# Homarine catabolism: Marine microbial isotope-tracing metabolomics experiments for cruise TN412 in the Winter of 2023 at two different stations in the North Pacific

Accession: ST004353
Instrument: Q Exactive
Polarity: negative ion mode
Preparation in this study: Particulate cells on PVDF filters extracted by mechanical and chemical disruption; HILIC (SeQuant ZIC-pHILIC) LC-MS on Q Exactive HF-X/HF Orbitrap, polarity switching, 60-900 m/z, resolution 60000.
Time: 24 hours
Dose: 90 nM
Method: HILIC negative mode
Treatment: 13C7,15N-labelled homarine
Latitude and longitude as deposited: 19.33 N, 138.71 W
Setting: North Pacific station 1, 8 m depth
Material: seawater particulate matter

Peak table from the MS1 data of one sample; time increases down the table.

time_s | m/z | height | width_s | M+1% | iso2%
267 | 283.638 | 4.2e4 | 24 | - | -
268 | 249.977 | 4.0e5 | 433 | - | -
268 | 170.996 | 6.1e4 | 15 | - | -
268 | 215.010 | 6.3e4 | 29 | - | -
269 | 133.040 | 1.6e5 | 4 | - | -
269 | 100.039 | 1.5e5 | 347 | - | -
269 | 63.999 | 7.8e4 | 190 | - | -
270 | 137.035 | 3.2e5 | 35 | - | -
270 | 95.985 | 9.9e4 | 25 | - | -
270 | 103.029 | 4.6e4 | 4 | - | -
270 | 168.077 | 4.5e4 | 16 | - | -
270 | 115.014 | 4.3e4 | 12 | - | -
271 | 256.236 | 1.0e5 | 37 | - | -
271 | 149.054 | 7.3e4 | 118 | - | -
271 | 80.916 | 4.3e4 | 16 | - | -
272 | 123.030 | 6.7e4 | 72 | - | -
272 | 128.034 | 5.4e4 | 16 | - | -
272 | 293.176 | 5.3e4 | 23 | - | -
273 | 61.998 | 1.1e5 | 185 | - | -
274 | 160.972 | 8.5e4 | 6 | - | -
275 | 108.044 | 5.9e4 | 15 | - | -
276 | 257.116 | 5.4e4 | 10 | - | -
277 | 187.081 | 6.5e4 | 42 | - | -
277 | 160.070 | 5.3e4 | 16 | - | -
278 | 135.038 | 5.2e4 | 8 | - | -
278 | 264.101 | 4.3e4 | 6 | - | -
279 | 64.005 | 5.1e4 | 5 | - | -
279 | 110.975 | 3.2e5 | 13 | - | -
279 | 82.953 | 1.8e5 | 4 | - | -
279 | 61.027 | 8.6e4 | 8 | - | -
279 | 192.052 | 6.1e4 | 21 | - | -
279 | 83.043 | 5.8e4 | 5 | - | -
279 | 82.048 | 5.0e4 | 11 | - | -
280 | 61.002 | 1.5e5 | 6 | - | -
280 | 61.004 | 7.0e4 | 47 | - | -
280 | 283.637 | 4.8e4 | 11 | - | -
282 | 61.017 | 1.4e5 | 8 | - | -
282 | 137.054 | 5.5e4 | 7 | - | -
282 | 61.011 | 5.4e4 | 7 | - | -
282 | 212.017 | 4.7e4 | 12 | - | -
283 | 89.023 | 5.9e4 | 36 | - | -
285 | 84.950 | 1.6e5 | 11 | - | -
285 | 148.112 | 4.8e4 | 5 | - | -
286 | 82.953 | 4.3e5 | 10 | - | -
288 | 164.057 | 7.6e4 | 8 | - | -
288 | 172.051 | 6.2e4 | 32 | - | -
288 | 226.073 | 5.5e4 | 43 | - | -
288 | 220.084 | 4.9e4 | 15 | - | -
288 | 128.034 | 4.4e4 | 11 | - | -
289 | 311.169 | 5.6e4 | 14 | - | -
289 | 134.046 | 7.3e4 | 8 | - | -
289 | 141.066 | 6.0e4 | 18 | - | -
289 | 134.054 | 5.9e4 | 23 | - | -
289 | 66.017 | 5.7e4 | 8 | - | -
289 | 143.082 | 5.3e4 | 14 | - | -
289 | 64.005 | 5.1e4 | 14 | - | -
289 | 162.030 | 5.1e4 | 13 | - | -
289 | 176.065 | 4.6e4 | 38 | - | -
289 | 149.035 | 4.4e4 | 7 | - | -
290 | 83.032 | 6.2e4 | 24 | - | -
290 | 168.077 | 5.4e4 | 10 | - | -
290 | 96.032 | 5.0e4 | 14 | - | -
291 | 227.105 | 9.2e4 | 21 | - | -
291 | 131.060 | 7.5e4 | 20 | - | -
291 | 154.087 | 7.3e4 | 20 | - | -
291 | 61.027 | 6.2e4 | 32 | - | -
291 | 126.030 | 5.8e4 | 22 | - | -
291 | 92.013 | 5.1e4 | 24 | - | -
291 | 266.116 | 4.9e4 | 9 | - | -
292 | 95.060 | 1.5e5 | 57 | - | -
292 | 207.088 | 5.7e4 | 15 | - | -
292 | 177.041 | 5.5e4 | 16 | - | -
292 | 123.038 | 4.6e4 | 7 | - | -
292 | 232.084 | 4.3e4 | 5 | - | -
293 | 116.034 | 7.2e4 | 38 | - | -
293 | 182.047 | 5.3e4 | 18 | - | -
293 | 190.081 | 4.3e4 | 8 | - | -
293 | 129.055 | 4.2e4 | 15 | - | -
294 | 249.970 | 1.4e5 | 192 | - | -
294 | 134.046 | 1.1e5 | 6 | - | -
295 | 119.043 | 6.5e4 | 26 | - | -
295 | 175.098 | 5.8e4 | 30 | - | -
295 | 170.072 | 5.7e4 | 28 | - | -
296 | 103.039 | 1.1e5 | 31 | - | -
297 | 146.024 | 4.6e4 | 19 | - | -
298 | 155.001 | 1.2e5 | 18 | - | -
298 | 116.927 | 1.0e5 | 69 | - | -
298 | 165.041 | 5.9e4 | 19 | - | -
298 | 101.035 | 5.8e4 | 56 | - | -
298 | 239.140 | 5.2e4 | 26 | - | -
298 | 215.069 | 4.8e4 | 23 | - | -
300 | 134.046 | 1.1e5 | 5 | - | -
300 | 269.116 | 4.2e4 | 33 | - | -
301 | 224.094 | 8.6e4 | 17 | - | -
301 | 207.088 | 5.2e4 | 19 | - | -
301 | 135.019 | 5.0e4 | 18 | - | -
302 | 200.094 | 2.3e5 | 75 | - | -
302 | 74.993 | 2.1e5 | 8 | - | -
302 | 119.048 | 1.5e5 | 4 | - | -
302 | 201.089 | 1.1e5 | 10 | - | -
302 | 112.040 | 1.1e5 | 6 | - | -
302 | 179.057 | 1.0e5 | 15 | - | -
302 | 151.050 | 9.7e4 | 5 | - | -
302 | 215.105 | 6.9e4 | 26 | - | -
302 | 251.105 | 6.8e4 | 66 | - | -
302 | 126.066 | 6.7e4 | 32 | - | -
302 | 192.089 | 6.6e4 | 48 | - | -
302 | 252.101 | 6.6e4 | 36 | - | -
302 | 72.992 | 6.1e4 | 6 | - | -
302 | 339.905 | 5.7e4 | 10 | - | -
302 | 257.116 | 5.5e4 | 22 | - | -
302 | 100.003 | 5.1e4 | 25 | - | -
302 | 203.105 | 4.3e4 | 7 | - | -
303 | 108.056 | 4.1e5 | 71 | - | -
303 | 109.051 | 1.3e5 | 41 | - | -
303 | 154.061 | 8.1e4 | 25 | - | -
303 | 217.084 | 6.3e4 | 7 | - | -
303 | 112.059 | 5.3e4 | 5 | - | -
303 | 218.068 | 4.8e4 | 18 | - | -
304 | 71.013 | 5.2e4 | 27 | - | -
304 | 93.019 | 5.1e4 | 15 | - | -
304 | 160.087 | 4.9e4 | 19 | - | -
304 | 115.014 | 4.7e4 | 19 | - | -
304 | 149.082 | 1.1e5 | 20 | - | -
304 | 152.082 | 6.9e4 | 39 | - | -
304 | 199.062 | 6.5e4 | 38 | - | -
305 | 213.074 | 1.3e5 | 15 | - | -
305 | 83.043 | 7.2e4 | 25 | - | -
305 | 64.018 | 6.0e4 | 27 | - | -
305 | 120.043 | 5.0e4 | 30 | - | -
305 | 212.132 | 4.4e4 | 38 | - | -
305 | 226.110 | 4.2e4 | 9 | - | -
306 | 61.115 | 1.9e5 | 14 | - | -
306 | 293.176 | 5.9e4 | 39 | - | -
309 | 99.019 | 2.6e5 | 84 | - | -
309 | 119.035 | 1.1e5 | 15 | - | -
309 | 176.057 | 8.4e4 | 20 | - | -
309 | 178.073 | 7.9e4 | 24 | - | -
309 | 176.046 | 7.0e4 | 22 | - | -
309 | 96.959 | 6.3e4 | 68 | - | -
309 | 107.060 | 6.2e4 | 31 | - | -
309 | 160.087 | 5.1e4 | 8 | - | -
309 | 181.051 | 4.9e4 | 10 | - | -
309 | 219.088 | 4.4e4 | 18 | - | -
309 | 163.070 | 4.3e4 | 26 | - | -
309 | 215.009 | 4.2e4 | 27 | - | -
310 | 134.046 | 1.9e5 | 10 | - | -
310 | 95.975 | 4.2e4 | 20 | - | -
311 | 121.059 | 1.0e5 | 22 | - | -
311 | 68.024 | 5.7e4 | 6 | - | -
311 | 264.101 | 4.6e4 | 6 | - | -
312 | 61.036 | 8.1e4 | 21 | - | -
312 | 182.047 | 7.5e4 | 6 | - | -
312 | 149.071 | 5.1e4 | 6 | - | -
312 | 78.918 | 4.4e4 | 27 | - | -
313 | 87.008 | 8.8e4 | 33 | - | -
313 | 61.027 | 7.5e4 | 17 | - | -
313 | 215.069 | 4.9e4 | 35 | - | -
313 | 238.128 | 4.7e4 | 13 | - | -
315 | 135.038 | 6.8e4 | 32 | - | -
315 | 151.039 | 6.7e4 | 30 | - | -
315 | 171.138 | 4.7e4 | 14 | - | -
315 | 76.987 | 3.2e5 | 9 | - | -
315 | 115.039 | 1.0e5 | 33 | - | -
315 | 66.017 | 6.9e4 | 24 | - | -
315 | 143.082 | 5.3e4 | 18 | - | -
315 | 257.116 | 5.1e4 | 9 | - | -
315 | 135.043 | 4.3e4 | 17 | - | -
315 | 174.086 | 4.3e4 | 10 | - | -
317 | 121.029 | 8.5e4 | 24 | - | -
317 | 266.116 | 4.5e4 | 10 | - | -
318 | 217.072 | 5.0e4 | 12 | - | -
318 | 128.034 | 4.4e4 | 31 | - | -
319 | 80.916 | 5.7e4 | 16 | - | -
319 | 168.077 | 4.7e4 | 17 | - | -
319 | 184.007 | 4.4e4 | 6 | - | -
321 | 134.046 | 3.2e5 | 14 | - | -
321 | 93.000 | 2.7e5 | 14 | - | -
322 | 74.990 | 7.4e4 | 16 | - | -
322 | 137.054 | 7.4e4 | 11 | - | -
322 | 141.066 | 6.4e4 | 17 | - | -
322 | 64.005 | 5.8e4 | 10 | - | -
322 | 126.030 | 4.8e4 | 13 | - | -
323 | 178.081 | 4.7e4 | 12 | - | -
323 | 207.088 | 4.4e4 | 12 | - | -
325 | 170.996 | 6.4e4 | 39 | - | -
326 | 149.035 | 5.0e4 | 14 | - | -
326 | 135.019 | 5.0e4 | 6 | - | -
330 | 240.100 | 4.6e4 | 15 | - | -
331 | 85.028 | 1.7e5 | 186 | - | -
332 | 100.003 | 5.6e4 | 26 | - | -
332 | 187.081 | 5.1e4 | 25 | - | -
335 | 134.046 | 9.1e4 | 4 | - | -
335 | 66.017 | 6.9e4 | 10 | - | -
336 | 61.004 | 8.0e4 | 13 | - | -
337 | 61.005 | 8.9e4 | 6 | - | -
337 | 147.056 | 8.5e4 | 27 | - | -
337 | 165.041 | 5.0e4 | 39 | - | -
337 | 95.975 | 4.3e4 | 23 | - | -
337 | 152.082 | 7.5e4 | 17 | - | -
337 | 129.045 | 7.2e4 | 27 | - | -
337 | 64.018 | 7.1e4 | 21 | - | -
337 | 170.072 | 6.4e4 | 14 | - | -
337 | 151.070 | 6.3e4 | 12 | - | -
337 | 175.098 | 6.2e4 | 14 | - | -
337 | 124.059 | 6.1e4 | 33 | - | -
337 | 149.071 | 5.9e4 | 19 | - | -
337 | 163.070 | 5.8e4 | 6 | - | -
337 | 82.048 | 4.8e4 | 27 | - | -
337 | 162.030 | 4.8e4 | 17 | - | -
337 | 226.073 | 4.8e4 | 13 | - | -
337 | 96.032 | 4.6e4 | 13 | - | -
337 | 227.001 | 4.4e4 | 24 | - | -
337 | 126.030 | 4.3e4 | 14 | - | -
337 | 148.087 | 4.2e4 | 14 | - | -
337 | 357.062 | 4.2e4 | 19 | - | -
338 | 61.001 | 4.0e5 | 21 | - | -
338 | 207.088 | 4.9e4 | 5 | - | -
339 | 160.070 | 6.9e4 | 18 | - | -
339 | 154.087 | 6.7e4 | 26 | - | -
340 | 199.062 | 7.6e4 | 36 | - | -
340 | 252.100 | 6.9e4 | 55 | - | -
340 | 215.094 | 6.2e4 | 88 | - | -
340 | 80.024 | 5.3e4 | 34 | - | -
340 | 153.066 | 4.9e4 | 17 | - | -
341 | 89.013 | 2.7e5 | 69 | - | -
341 | 119.060 | 2.4e5 | 45 | - | -
341 | 133.040 | 2.3e5 | 130 | - | -
341 | 123.030 | 7.0e4 | 15 | - | -
341 | 226.110 | 6.4e4 | 8 | - | -
341 | 232.084 | 6.2e4 | 32 | - | -
341 | 107.060 | 6.0e4 | 15 | - | -
341 | 203.057 | 5.7e4 | 5 | - | -
341 | 226.085 | 5.6e4 | 8 | - | -
341 | 170.046 | 5.5e4 | 20 | - | -
341 | 269.116 | 4.7e4 | 4 | - | -
341 | 188.082 | 4.5e4 | 8 | - | -
342 | 227.105 | 1.1e5 | 13 | - | -
342 | 155.036 | 9.9e4 | 9 | - | -
342 | 231.100 | 5.5e4 | 13 | - | -
342 | 160.087 | 4.3e4 | 12 | - | -
343 | 61.017 | 2.2e5 | 15 | - | -
344 | 239.140 | 6.4e4 | 37 | - | -
345 | 61.017 | 1.5e5 | 11 | - | -
346 | 212.132 | 4.5e4 | 27 | - | -
347 | 103.029 | 6.7e4 | 31 | - | -
347 | 89.023 | 4.9e4 | 35 | - | -
348 | 61.027 | 7.8e4 | 28 | - | -
348 | 138.941 | 7.1e4 | 17 | - | -
348 | 171.138 | 5.7e4 | 8 | - | -
348 | 185.046 | 5.1e4 | 35 | - | -
348 | 80.916 | 5.1e4 | 8 | - | -
348 | 61.010 | 4.9e4 | 26 | - | -
348 | 207.066 | 9.6e4 | 19 | - | -
349 | 192.089 | 5.1e4 | 29 | - | -
350 | 84.044 | 1.8e5 | 14 | - | -
350 | 123.067 | 1.8e5 | 16 | - | -
350 | 104.024 | 1.7e5 | 13 | - | -
350 | 98.024 | 1.6e5 | 17 | - | -
350 | 180.077 | 7.9e4 | 6 | - | -
350 | 66.017 | 6.8e4 | 16 | - | -
350 | 170.047 | 6.4e4 | 36 | - | -
350 | 179.093 | 5.8e4 | 28 | - | -
350 | 151.070 | 5.3e4 | 12 | - | -
350 | 126.066 | 4.9e4 | 29 | - | -
350 | 112.059 | 4.9e4 | 11 | - | -
350 | 293.176 | 4.8e4 | 16 | - | -
351 | 92.032 | 1.7e5 | 89 | - | -
351 | 107.060 | 4.9e4 | 17 | - | -
352 | 149.071 | 5.3e4 | 4 | - | -
353 | 213.074 | 1.3e5 | 5 | - | -
353 | 126.030 | 4.8e4 | 30 | - | -
354 | 184.007 | 6.0e4 | 6 | - | -
355 | 214.081 | 1.6e5 | 20 | - | -
357 | 182.047 | 6.1e4 | 33 | - | -
357 | 108.045 | 6.1e4 | 15 | - | -
357 | 176.046 | 5.7e4 | 24 | - | -
357 | 176.094 | 5.1e4 | 5 | - | -
357 | 215.105 | 4.8e4 | 15 | - | -
359 | 123.030 | 6.2e4 | 18 | - | -
359 | 273.077 | 8.0e4 | 16 | - | -
360 | 62.984 | 1.6e5 | 14 | - | -
361 | 146.965 | 4.3e5 | 18 | - | -
361 | 61.027 | 8.7e4 | 13 | - | -
361 | 217.085 | 4.4e4 | 8 | - | -
362 | 63.991 | 2.4e5 | 16 | - | -
363 | 162.939 | 1.0e5 | 17 | - | -
364 | 86.024 | 4.6e5 | 89 | - | -
364 | 115.075 | 2.6e5 | 76 | - | -
364 | 135.030 | 2.0e5 | 5 | - | -
364 | 98.024 | 1.9e5 | 69 | - | -
364 | 110.043 | 1.7e5 | 22 | - | -
364 | 79.029 | 1.5e5 | 34 | - | -
364 | 94.004 | 1.2e5 | 15 | - | -
364 | 119.035 | 1.2e5 | 6 | - | -
364 | 125.071 | 1.0e5 | 8 | - | -
364 | 164.057 | 8.2e4 | 4 | - | -
364 | 72.992 | 6.8e4 | 16 | - | -
364 | 187.081 | 6.8e4 | 116 | - | -
364 | 119.043 | 6.2e4 | 23 | - | -
364 | 108.032 | 6.1e4 | 57 | - | -
364 | 64.018 | 6.1e4 | 6 | - | -
364 | 177.041 | 4.7e4 | 7 | - | -
365 | 148.062 | 1.4e5 | 30 | - | -
365 | 140.046 | 1.3e5 | 10 | - | -
365 | 94.040 | 1.3e5 | 32 | - | -
365 | 149.082 | 1.1e5 | 24 | - | -
365 | 222.063 | 8.1e4 | 6 | - | -
365 | 172.051 | 7.4e4 | 25 | - | -
365 | 61.978 | 7.4e4 | 15 | - | -
365 | 135.019 | 7.2e4 | 47 | - | -
365 | 134.054 | 6.8e4 | 31 | - | -
365 | 132.019 | 6.6e4 | 72 | - | -
365 | 85.003 | 5.8e4 | 8 | - | -
365 | 61.004 | 5.7e4 | 6 | - | -
365 | 80.024 | 5.4e4 | 7 | - | -
365 | 251.105 | 5.1e4 | 10 | - | -
366 | 171.138 | 4.9e4 | 20 | - | -
367 | 110.071 | 8.0e4 | 29 | - | -
367 | 137.940 | 6.7e4 | 66 | - | -
367 | 93.018 | 4.8e4 | 6 | - | -
368 | 473.283 | 6.4e4 | 32 | - | -
368 | 73.016 | 6.1e4 | 7 | - | -
368 | 115.039 | 4.3e4 | 13 | - | -
369 | 74.993 | 1.2e5 | 24 | - | -
369 | 61.002 | 1.2e5 | 12 | - | -
371 | 108.044 | 5.5e4 | 37 | - | -
371 | 148.070 | 8.1e4 | 48 | - | -
373 | 61.017 | 2.8e5 | 11 | - | -
373 | 91.039 | 1.6e5 | 15 | - | -
374 | 135.038 | 5.6e4 | 6 | - | -
374 | 185.046 | 5.4e4 | 8 | - | -
374 | 134.046 | 5.0e4 | 19 | - | -
374 | 215.068 | 4.3e4 | 15 | - | -
375 | 61.006 | 4.5e4 | 9 | - | -
376 | 176.093 | 7.5e4 | 32 | - | -
376 | 64.018 | 6.1e4 | 8 | - | -
377 | 107.060 | 5.7e4 | 11 | - | -
377 | 226.085 | 4.9e4 | 17 | - | -
377 | 231.100 | 4.6e4 | 20 | - | -
377 | 93.020 | 4.6e4 | 27 | - | -
377 | 218.068 | 4.6e4 | 7 | - | -
378 | 100.003 | 4.4e4 | 21 | - | -
379 | 220.887 | 5.0e4 | 11 | - | -
381 | 199.098 | 6.0e4 | 15 | - | -
382 | 61.036 | 7.8e4 | 27 | - | -
382 | 61.027 | 7.6e4 | 20 | - | -
382 | 204.913 | 6.5e4 | 100 | - | -
382 | 170.072 | 5.1e4 | 22 | - | -
382 | 214.109 | 5.0e4 | 13 | - | -
382 | 138.940 | 4.3e4 | 9 | - | -
382 | 144.060 | 1.3e5 | 21 | - | -
383 | 116.958 | 1.3e5 | 41 | - | -
384 | 99.067 | 5.4e4 | 12 | - | -
384 | 115.039 | 4.4e4 | 7 | - | -
385 | 90.009 | 3.8e5 | 63 | - | -
385 | 142.040 | 1.3e5 | 27 | - | -
385 | 187.098 | 6.6e4 | 37 | - | -
385 | 160.070 | 6.1e4 | 78 | - | -
385 | 240.100 | 5.9e4 | 5 | - | -
385 | 105.032 | 5.5e4 | 9 | - | -
385 | 83.032 | 5.1e4 | 31 | - | -
385 | 215.069 | 4.9e4 | 22 | - | -
385 | 115.014 | 4.7e4 | 62 | - | -
385 | 192.089 | 4.7e4 | 19 | - | -
385 | 232.084 | 4.4e4 | 7 | - | -
386 | 97.003 | 5.1e4 | 37 | - | -
387 | 143.057 | 6.5e4 | 20 | - | -
387 | 185.046 | 6.1e4 | 23 | - | -
387 | 238.128 | 5.1e4 | 36 | - | -
387 | 129.045 | 4.5e4 | 48 | - | -
388 | 66.017 | 5.7e4 | 34 | - | -
388 | 154.087 | 5.4e4 | 36 | - | -
389 | 110.043 | 1.4e5 | 21 | - | -
389 | 61.002 | 1.3e5 | 12 | - | -
389 | 64.018 | 6.4e4 | 8 | - | -
389 | 293.176 | 5.6e4 | 44 | - | -
389 | 226.073 | 5.5e4 | 28 | - | -
389 | 218.068 | 4.9e4 | 7 | - | -
389 | 171.138 | 4.5e4 | 5 | - | -
390 | 71.013 | 2.3e5 | 33 | - | -
390 | 111.019 | 1.7e5 | 19 | - | -
390 | 160.949 | 7.5e4 | 5 | - | -
390 | 123.030 | 6.8e4 | 14 | - | -
391 | 135.970 | 6.0e4 | 70 | - | -
391 | 182.047 | 5.9e4 | 25 | - | -
392 | 232.084 | 5.4e4 | 45 | - | -
392 | 141.066 | 5.4e4 | 16 | - | -
392 | 135.019 | 5.3e4 | 13 | - | -
392 | 188.082 | 5.1e4 | 8 | - | -
394 | 180.077 | 5.9e4 | 35 | - | -
394 | 61.027 | 5.5e4 | 5 | - | -
394 | 115.039 | 4.6e4 | 44 | - | -
394 | 153.066 | 4.4e4 | 20 | - | -
394 | 80.011 | 4.2e4 | 4 | - | -
394 | 214.080 | 1.5e5 | 35 | - | -
394 | 220.887 | 5.4e4 | 54 | - | -
395 | 239.140 | 6.0e4 | 29 | - | -
396 | 108.032 | 6.5e4 | 21 | - | -
396 | 141.030 | 6.4e4 | 11 | - | -
